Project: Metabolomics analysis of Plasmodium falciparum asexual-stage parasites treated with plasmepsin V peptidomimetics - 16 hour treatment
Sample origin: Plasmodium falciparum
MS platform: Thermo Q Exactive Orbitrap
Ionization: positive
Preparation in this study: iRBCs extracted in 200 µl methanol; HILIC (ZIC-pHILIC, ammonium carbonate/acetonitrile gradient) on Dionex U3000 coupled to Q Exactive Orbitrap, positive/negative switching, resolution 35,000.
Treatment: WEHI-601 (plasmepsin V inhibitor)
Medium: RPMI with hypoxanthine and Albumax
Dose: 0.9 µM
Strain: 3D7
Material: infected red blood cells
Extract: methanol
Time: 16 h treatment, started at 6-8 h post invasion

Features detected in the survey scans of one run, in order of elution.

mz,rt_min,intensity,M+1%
333.144,4.49,3.8e5,-
301.118,4.49,2.3e5,-
452.313,4.49,2.2e5,-
300.107,4.49,2.1e5,-
833.581,4.49,1.9e5,-
838.621,4.49,1.6e5,-
355.125,4.49,1.6e5,-
87.063,4.49,1.4e5,-
676.227,4.49,1.3e5,-
90.066,4.49,1.1e5,-
214.090,4.49,5.3e4,-
89.953,4.49,4.7e4,-
251.102,4.50,2.9e5,-
468.344,4.50,1.9e5,-
745.554,4.50,1.7e5,-
337.115,4.50,1.4e5,-
192.138,4.50,1.4e5,-
720.454,4.50,1.3e5,-
90.520,4.50,1.2e5,-
270.097,4.50,1.2e5,-
504.342,4.50,1.1e5,-
488.309,4.50,1.0e5,-
504.306,4.50,6.2e4,-
672.020,4.52,1.7e5,-
800.670,4.52,9.0e4,-
836.669,4.53,2.9e5,-
185.117,4.53,1.5e5,-
90.066,4.53,1.3e5,-
816.640,4.53,9.3e4,-
89.842,4.53,6.7e4,-
612.554,4.55,2.0e5,-
827.698,4.55,1.3e5,-
468.309,4.55,1.1e5,-
383.216,4.55,9.5e4,-
226.070,4.55,4.5e4,-
836.676,4.57,4.0e5,-
779.577,4.57,1.4e5,-
432.279,4.57,1.3e5,-
171.137,4.57,7.0e4,-
802.685,4.57,6.3e4,-
786.650,4.58,2.5e5,-
464.334,4.58,2.1e5,52
215.102,4.58,2.0e5,-
789.673,4.58,8.0e4,-
357.282,4.60,6.2e4,-
331.254,4.61,3.7e5,36
193.143,4.61,3.2e5,-
837.681,4.61,3.0e5,61
224.091,4.61,2.4e5,-
154.086,4.61,2.2e5,-
426.324,4.61,2.1e5,-
215.125,4.61,1.9e5,-
497.307,4.61,1.3e5,-
388.253,4.61,1.3e5,-
196.096,4.61,8.7e4,-
180.065,4.61,7.6e4,-
717.587,4.61,7.2e4,-
239.149,4.63,4.3e5,-
232.118,4.63,4.2e5,-
240.086,4.63,3.8e5,-
372.249,4.63,3.7e5,-
256.175,4.63,3.1e5,-
171.101,4.63,3.0e5,-
227.677,4.63,3.0e5,-
421.160,4.63,3.0e5,-
413.790,4.63,2.8e5,-
173.080,4.63,2.6e5,-
214.107,4.63,2.4e5,-
424.279,4.63,2.3e5,-
184.097,4.63,2.1e5,-
170.117,4.63,2.0e5,-
280.079,4.63,1.9e5,-
239.138,4.63,1.9e5,-
183.101,4.63,1.8e5,-
219.076,4.63,1.7e5,-
113.334,4.63,1.7e5,-
155.106,4.63,1.5e5,-
173.117,4.63,1.4e5,-
153.091,4.63,9.0e4,-
204.086,4.63,8.4e4,-
210.169,4.63,7.2e4,-
151.111,4.63,6.0e4,-
197.115,4.63,5.1e4,-
90.178,4.63,3.8e4,-
530.281,4.64,3.8e5,-
230.102,4.64,3.2e5,-
481.683,4.64,2.6e5,-
259.165,4.64,2.5e5,-
473.339,4.64,2.3e5,-
261.130,4.64,1.9e5,-
169.086,4.64,1.5e5,-
100.112,4.64,1.4e5,-
141.091,4.64,1.4e5,-
220.058,4.64,1.4e5,-
188.128,4.64,6.0e4,-
247.166,4.66,3.2e5,-
308.568,4.66,2.8e5,53
186.112,4.66,1.2e5,-
106.971,4.66,1.1e5,-
209.164,4.67,2.3e5,-
